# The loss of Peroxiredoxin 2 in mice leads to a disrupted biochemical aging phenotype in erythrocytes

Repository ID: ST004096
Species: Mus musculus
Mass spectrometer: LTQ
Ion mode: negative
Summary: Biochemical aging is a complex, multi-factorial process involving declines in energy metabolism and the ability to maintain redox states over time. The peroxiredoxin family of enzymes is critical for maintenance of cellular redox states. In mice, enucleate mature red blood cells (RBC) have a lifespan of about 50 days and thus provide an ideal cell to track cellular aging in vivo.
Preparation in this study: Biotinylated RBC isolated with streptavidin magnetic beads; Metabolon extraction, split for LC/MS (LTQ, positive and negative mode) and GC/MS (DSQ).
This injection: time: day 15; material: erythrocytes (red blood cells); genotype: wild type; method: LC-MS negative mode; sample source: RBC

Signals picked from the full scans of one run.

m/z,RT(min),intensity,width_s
323.8,0.73,2.7e4,3
183.2,0.73,1.9e4,4
552.7,0.73,1.8e4,4
284.3,0.73,1.5e4,2
122.3,0.74,2.8e4,11
154.1,0.76,1.6e4,3
306.1,0.77,5.3e5,3
344.1,0.77,3.7e4,3
328.1,0.77,3.4e4,3
130.2,0.77,2.6e4,3
149.1,0.77,1.5e4,19
152.9,0.77,1.5e4,4
355.1,0.78,5.1e4,3
346.1,0.80,4.5e4,3
228.0,0.82,6.7e4,2
106.5,0.82,1.5e4,4
107.0,0.90,1.7e5,123
288.1,0.90,3.6e4,2
150.4,1.01,1.5e4,7
151.1,1.11,3.3e5,3
302.8,1.11,1.4e4,2
168.0,1.23,7.8e4,2
455.0,1.23,3.7e4,2
229.8,1.23,1.3e4,2
135.1,1.25,2.6e4,2
661.8,1.33,8.5e5,1
218.1,1.40,3.8e4,2
133.2,1.40,8.2e5,2
194.8,1.40,3.7e4,2
179.0,1.40,1.8e4,2
138.1,1.53,5.6e4,2
435.0,1.80,4.5e4,2
240.1,1.88,1.8e4,2
172.2,1.89,5.5e5,2
233.8,1.89,2.4e4,2
344.9,1.89,1.7e4,1
171.3,1.90,4.3e4,2
435.0,1.93,2.6e4,2
208.2,2.15,1.8e6,2
417.0,2.15,3.0e5,2
626.8,2.15,2.0e4,1
253.4,2.15,1.5e4,3
253.9,2.16,6.1e4,2
416.1,2.16,4.4e4,2
359.1,2.23,2.2e4,2
115.2,2.55,1.9e4,4
145.0,2.79,2.4e4,43
213.1,2.88,2.8e4,3
274.9,2.88,1.7e4,2
258.4,2.89,1.4e4,3
198.1,2.90,2.7e6,2
122.9,2.90,1.3e5,221
396.8,2.90,1.3e5,2
259.7,2.90,8.7e4,2
398.8,2.90,6.6e4,3
259.1,2.90,4.6e4,3
243.8,2.90,4.4e4,2
261.7,2.90,3.1e4,1
234.0,2.90,1.6e4,2
261.0,2.90,1.4e4,3
226.1,3.10,1.8e4,2
242.0,3.13,4.2e5,2
244.0,3.13,3.9e5,2
486.7,3.13,3.4e4,2
305.6,3.13,2.0e4,2
484.6,3.13,1.7e4,2
303.6,3.13,1.5e4,2
462.1,3.16,1.9e4,2
462.2,3.21,1.3e4,2
252.0,3.38,1.5e4,2
143.2,3.67,2.9e4,3
106.5,3.77,2.2e4,11
99.2,3.90,2.2e4,120
150.1,3.96,1.4e4,2
313.2,4.04,1.4e4,2
158.3,4.06,3.3e6,2
106.4,4.06,3.1e4,12
204.1,4.06,2.1e4,3
157.5,4.07,5.9e5,3
587.8,4.07,1.4e4,2
156.5,4.07,5.1e4,2
143.2,4.12,8.4e4,2
587.8,4.12,1.4e4,2
512.2,4.38,1.5e4,2
229.0,4.39,2.8e4,4
106.4,4.45,3.0e4,10
157.2,4.61,9.8e4,2
211.1,4.61,1.6e4,3
293.1,4.66,2.4e5,2
243.2,4.70,3.2e5,2
305.1,4.76,3.5e4,2
362.9,4.80,2.2e4,2
145.0,4.81,5.1e4,125
424.8,4.81,4.3e4,2
311.1,4.82,2.9e4,2
299.2,4.84,3.7e4,2
313.2,4.85,1.0e5,2
190.3,4.93,5.9e6,2
189.5,4.93,1.5e6,2
236.1,4.93,5.3e4,2
